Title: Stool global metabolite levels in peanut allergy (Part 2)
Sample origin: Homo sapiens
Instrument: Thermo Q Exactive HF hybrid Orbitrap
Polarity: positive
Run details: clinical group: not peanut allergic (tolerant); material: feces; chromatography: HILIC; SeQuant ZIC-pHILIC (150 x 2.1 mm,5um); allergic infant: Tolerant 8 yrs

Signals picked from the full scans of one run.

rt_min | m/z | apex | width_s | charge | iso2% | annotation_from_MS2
10.19 | 220.1185 | 1.5e6 | 21 | 1 | - |
10.22 | 104.0712 | 1.5e7 | 15 | 1 | - |
10.22 | 246.1087 | 4.5e6 | 12 | 1 | 10 |
10.22 | 194.1027 | 2.4e6 | 11 | 1 | - |
10.24 | 347.0961 | 8.9e5 | 38 | 1 | - |
10.26 | 204.0870 | 1.4e7 | 14 | 1 | - |
10.26 | 192.1233 | 4.2e6 | 15 | 1 | - |
10.26 | 206.1027 | 2.1e6 | 15 | 1 | - |
10.26 | 342.1400 | 9.4e5 | 27 | 1 | - |
10.26 | 305.1333 | 7.3e5 | 19 | 1 | - |
10.29 | 130.0504 | 7.7e5 | 7 | - | - |
10.29 | 315.1539 | 7.5e5 | 15 | - | - | C14H23N2O6+
10.29 | 218.1028 | 7.1e5 | 42 | - | - |
10.32 | 140.0345 | 4.3e6 | 21 | 1 | - |
10.32 | 150.0764 | 2.8e6 | 11 | - | - |
10.32 | 305.1354 | 7.8e5 | 18 | 1 | - |
10.34 | 168.0771 | 3.8e6 | 11 | 1 | 1 |
10.34 | 315.1559 | 1.0e6 | 14 | 1 | - | C14H23N2O6+
10.34 | 130.1595 | 9.5e5 | 22 | 1 | - |
10.36 | 212.0953 | 1.2e7 | 113 | - | - |
10.38 | 118.0867 | 4.3e7 | 15 | 1 | - |
10.38 | 164.0921 | 3.4e6 | 18 | - | - |
10.38 | 100.0763 | 2.6e6 | 14 | 1 | - |
10.47 | 208.1184 | 1.6e6 | 20 | 1 | - |
10.49 | 176.0920 | 9.2e7 | 16 | 1 | - |
10.51 | 250.1288 | 1.4e6 | 17 | 1 | - | C10H20NO6+
10.56 | 134.0815 | 3.2e6 | 15 | 1 | - |
10.56 | 189.1238 | 9.5e5 | 33 | - | - |
10.62 | 148.0970 | 5.4e6 | 17 | 1 | - |
10.64 | 260.1608 | 5.0e6 | 13 | 1 | - | C11H22N3O4+
10.64 | 220.1296 | 1.0e6 | 9 | 1 | 15 | C8H18N3O4+
10.67 | 203.1394 | 1.2e7 | 19 | 1 | - |
10.67 | 205.1186 | 5.9e6 | 14 | 1 | - |
10.67 | 239.1394 | 3.8e6 | 13 | 1 | - |
10.67 | 132.1023 | 2.5e6 | 21 | - | - |
10.71 | 240.0869 | 3.3e7 | 15 | 1 | - | C11H14NO5+
10.73 | 146.0814 | 1.3e7 | 18 | 1 | - |
10.73 | 162.1128 | 1.6e6 | 26 | 1 | - |
10.75 | 162.0764 | 4.1e6 | 16 | 1 | - |
10.77 | 180.0870 | 4.0e6 | 13 | 1 | - |
10.79 | 224.1132 | 6.0e6 | 18 | 1 | 1 |
10.79 | 235.1809 | 2.0e6 | 54 | - | - | C14H23N2O+
10.79 | 236.1134 | 9.1e5 | 25 | - | - |
10.81 | 495.2974 | 5.2e6 | 47 | 1 | - | C28H39N4O4+
10.81 | 222.0977 | 1.2e6 | 13 | 1 | - |
10.84 | 348.1445 | 1.5e6 | 14 | 1 | - | C18H22NO6+
10.84 | 202.1079 | 9.8e5 | 23 | - | - |
10.90 | 120.0659 | 1.2e7 | 15 | 1 | - |
10.90 | 202.0715 | 1.1e6 | 15 | 1 | - |
10.94 | 125.0763 | 7.5e6 | 15 | - | - |
10.98 | 156.0770 | 3.0e7 | 19 | 1 | - |
10.98 | 204.0869 | 1.3e7 | 17 | 1 | - |
10.98 | 110.0718 | 1.5e6 | 14 | - | - |
11.01 | 165.0882 | 1.6e7 | 18 | - | - |
11.01 | 226.0711 | 1.9e6 | 10 | 1 | - | C10H12NO5+
11.01 | 249.1447 | 1.5e6 | 11 | 1 | - | C10H21N2O5+
11.01 | 190.1190 | 1.4e6 | 14 | - | - |
11.01 | 132.0659 | 9.6e5 | 11 | - | - |
11.01 | 203.1031 | 9.5e5 | 12 | 1 | - |
11.06 | 305.1345 | 5.9e6 | 14 | 1 | 1 | C12H21N2O7+
11.10 | 168.1022 | 9.9e5 | 23 | - | - | C9H14NO2+
11.10 | 186.0765 | 7.7e5 | 11 | 1 | - |
11.12 | 231.0980 | 8.6e5 | 16 | 1 | - |
11.21 | 90.0556 | 5.3e7 | 15 | 1 | - |
11.21 | 94.0627 | 5.1e6 | 14 | - | - |
11.21 | 192.1233 | 1.1e6 | 16 | - | - |
11.30 | 217.1297 | 1.3e7 | 15 | 1 | - |
11.30 | 239.1391 | 7.5e6 | 13 | 1 | - |
11.30 | 89.1080 | 1.8e6 | 84 | - | - |
11.30 | 149.0641 | 1.5e6 | 12 | 1 | - |
11.30 | 88.0400 | 1.1e6 | 13 | - | - |
11.30 | 259.1402 | 7.7e5 | 15 | 1 | - |
11.32 | 178.1077 | 7.6e5 | 15 | 1 | - |
11.34 | 244.2021 | 5.1e6 | 21 | 1 | - | C12H26N3O2+
11.37 | 218.0662 | 1.0e6 | 10 | 1 | - |
11.37 | 150.0764 | 9.5e5 | 13 | - | - |
11.39 | 190.0712 | 5.5e7 | 15 | 1 | - |
11.39 | 212.0534 | 4.0e6 | 11 | 1 | - |
11.39 | 172.0606 | 2.9e6 | 12 | 1 | - |
11.48 | 120.0659 | 4.1e6 | 16 | 1 | - |
11.48 | 182.0453 | 7.0e5 | 12 | 1 | - |
11.50 | 206.1025 | 1.1e7 | 17 | 1 | - |
11.50 | 302.1343 | 1.8e6 | 12 | 1 | - | C12H20N3O6+
11.52 | 189.1236 | 4.1e7 | 16 | 1 | - |
11.52 | 147.0766 | 3.5e7 | 16 | 1 | - |
11.52 | 226.0711 | 2.6e6 | 9 | 1 | - |
11.52 | 222.0974 | 8.3e5 | 13 | 1 | - |
11.56 | 148.0968 | 2.2e6 | 15 | 1 | - |
11.56 | 302.1349 | 2.1e6 | 20 | 1 | - | C12H20N3O6+
11.56 | 146.0928 | 1.2e6 | 12 | 1 | 9 |
11.56 | 160.1083 | 9.8e5 | 11 | 1 | - |
11.58 | 225.1235 | 4.3e7 | 14 | 1 | - |
11.58 | 132.1023 | 7.1e5 | 19 | - | - |
11.60 | 190.1188 | 2.3e6 | 10 | 1 | 4 |
11.63 | 202.0712 | 2.5e6 | 11 | 1 | - |
11.63 | 175.0717 | 1.5e6 | 12 | 1 | - |
11.66 | 495.2984 | 1.0e6 | 24 | - | - | C28H39N4O4+
11.71 | 175.1079 | 5.0e6 | 14 | 1 | - |
11.71 | 161.0923 | 3.1e6 | 13 | 1 | - |
11.71 | 148.0933 | 9.3e5 | 16 | 1 | - |
11.73 | 130.0501 | 2.1e7 | 30 | 1 | - |
11.73 | 84.0451 | 7.9e6 | 14 | 1 | - |
11.73 | 154.0744 | 2.3e6 | 12 | - | - |
11.73 | 170.0426 | 9.8e5 | 12 | - | - |
11.73 | 148.0921 | 8.1e5 | 11 | 1 | - |
11.76 | 148.0605 | 2.5e8 | 16 | 1 | 1 |
11.76 | 102.0555 | 5.5e6 | 14 | 1 | - |
11.83 | 176.0556 | 4.6e6 | 11 | 1 | - |
11.83 | 176.1032 | 1.5e6 | 14 | 1 | - |
11.83 | 118.0644 | 6.9e5 | 5 | - | - |
11.86 | 118.1097 | 2.0e6 | 9 | - | - |
11.86 | 188.0555 | 7.0e5 | 12 | 1 | - |
11.89 | 104.0711 | 5.9e6 | 15 | 1 | - |
11.89 | 434.1882 | 2.7e6 | 21 | 1 | 6 |
11.91 | 118.1106 | 1.1e6 | 7 | 1 | - |
11.96 | 118.0866 | 3.6e8 | 18 | 1 | - |
11.96 | 101.0602 | 4.1e7 | 16 | 1 | - |
11.96 | 100.0762 | 2.8e7 | 18 | 1 | - |
11.98 | 119.0838 | 8.0e5 | 15 | 1 | - |
12.02 | 134.0450 | 8.2e6 | 13 | 1 | - |
12.02 | 148.0970 | 2.2e6 | 20 | 1 | - |
12.02 | 162.0764 | 1.9e6 | 15 | 1 | - |
12.02 | 120.0924 | 8.9e5 | 9 | - | - |
12.04 | 118.0640 | 1.1e6 | 6 | - | - |
12.08 | 118.1098 | 1.0e6 | 8 | - | - |
12.10 | 230.1865 | 5.2e7 | 18 | 1 | - |
12.10 | 255.1339 | 3.2e7 | 14 | 1 | - |
12.10 | 76.0400 | 1.1e6 | 12 | - | - |
12.13 | 235.1804 | 1.4e6 | 28 | - | - | C14H23N2O+
12.17 | 291.1188 | 4.9e6 | 12 | 1 | 1 |
12.17 | 106.0504 | 1.3e6 | 11 | - | - |
12.17 | 110.0575 | 1.1e6 | 12 | - | - |
12.24 | 159.1495 | 2.3e6 | 19 | 1 | - |
12.24 | 206.1027 | 1.5e6 | 12 | 1 | - |
12.26 | 164.0920 | 3.0e6 | 12 | 1 | - |
12.26 | 134.0815 | 1.6e6 | 11 | 1 | - |
12.28 | 120.0660 | 1.0e6 | 15 | - | - | C4H10NO3+
12.31 | 176.1032 | 8.3e7 | 16 | 1 | 1 |
12.31 | 159.0766 | 1.5e7 | 15 | 1 | - |
12.31 | 198.0851 | 8.0e6 | 15 | 1 | - |
12.31 | 113.0715 | 9.9e5 | 10 | - | - |
12.35 | 136.0971 | 1.1e6 | 25 | 1 | - |
12.37 | 197.0561 | 1.5e6 | 12 | - | - |
12.44 | 89.1080 | 1.8e6 | 173 | 1 | - |
12.44 | 160.0971 | 7.6e5 | 16 | - | - |
12.46 | 246.1563 | 4.7e6 | 16 | 1 | 2 |
12.52 | 168.0294 | 1.6e7 | 21 | 1 | - |
12.61 | 187.1444 | 1.6e6 | 20 | 1 | - | C9H19N2O2+
12.61 | 218.1502 | 1.3e6 | 13 | 1 | - |
12.61 | 222.0975 | 9.1e5 | 12 | 1 | - |
12.66 | 127.0687 | 2.5e6 | 13 | - | - |
12.68 | 134.0814 | 1.1e7 | 16 | 1 | - |
12.68 | 315.1551 | 9.2e6 | 16 | 1 | 1 | C14H23N2O6+
12.68 | 116.0711 | 1.3e6 | 14 | 1 | - |
12.70 | 164.0742 | 1.0e6 | 14 | 1 | - |
12.74 | 172.0720 | 9.5e5 | 14 | - | - |
12.77 | 234.0434 | 3.7e6 | 12 | 1 | 1 |
12.77 | 191.1393 | 2.1e6 | 16 | 1 | - |
12.77 | 192.0328 | 1.1e6 | 10 | 1 | - |
12.83 | 265.1761 | 9.6e5 | 12 | 1 | - |
12.85 | 173.1651 | 6.7e6 | 25 | 1 | - |
12.94 | 408.1656 | 8.3e6 | 16 | 1 | 1 |
12.94 | 106.0868 | 9.3e5 | 22 | - | - |
12.99 | 222.0975 | 1.8e6 | 13 | 1 | - |
13.01 | 262.1512 | 8.4e5 | 12 | 1 | - |
13.09 | 146.1541 | 2.6e6 | 21 | 1 | - |
13.16 | 145.1337 | 4.3e6 | 27 | 1 | - |
13.18 | 128.1073 | 1.1e6 | 24 | - | - |
13.24 | 232.1407 | 1.8e6 | 15 | 1 | - |
13.39 | 234.0774 | 7.6e5 | 39 | 1 | - |
13.41 | 144.1021 | 1.8e6 | 33 | - | - |
13.83 | 246.1812 | 3.7e7 | 26 | 1 | - |
13.86 | 159.1493 | 1.2e8 | 26 | 1 | - |
13.86 | 80.0502 | 5.2e6 | 446 | - | - |
13.86 | 142.1228 | 1.9e6 | 21 | 1 | - | C8H16NO+
14.10 | 132.1385 | 2.1e6 | 22 | 1 | - | C7H18NO+
14.29 | 114.0918 | 2.9e6 | 46 | - | - |
14.36 | 131.1182 | 4.1e6 | 27 | 1 | - |
14.38 | 171.1130 | 1.1e6 | 28 | - | - |
14.38 | 144.9824 | 9.6e5 | 144 | - | - |
14.40 | 234.0774 | 7.3e5 | 48 | - | - |
14.60 | 128.9538 | 1.1e6 | 55 | - | - |
14.68 | 238.1551 | 1.0e6 | 25 | - | - |
14.79 | 90.0919 | 1.1e6 | 34 | - | - |
14.88 | 145.1649 | 7.2e5 | 12 | 1 | - |
14.92 | 145.1014 | 9.0e5 | 5 | - | - |
14.94 | 145.1662 | 7.6e5 | 8 | - | - |
14.96 | 152.1071 | 1.3e6 | 39 | 1 | - | N-Methyltyramine, C9H13NO [M+H]+
14.96 | 145.1648 | 1.0e6 | 14 | - | - |
15.00 | 145.1019 | 1.1e6 | 9 | 1 | - |
15.07 | 145.1336 | 2.4e8 | 28 | 1 | - |
15.07 | 128.1072 | 7.0e6 | 25 | 1 | - |
15.07 | 146.1309 | 1.4e6 | 25 | 1 | 10 |
15.11 | 145.1653 | 1.1e6 | 16 | 1 | - |
15.17 | 145.1025 | 9.1e5 | 5 | - | - |
15.27 | 76.0764 | 5.3e6 | 31 | - | - |
15.52 | 117.1026 | 7.1e6 | 27 | - | - |
15.59 | 100.0763 | 3.7e6 | 28 | 1 | - |
15.59 | 92.0712 | 8.9e5 | 31 | - | - |
15.61 | 106.0868 | 9.9e6 | 33 | 1 | - |
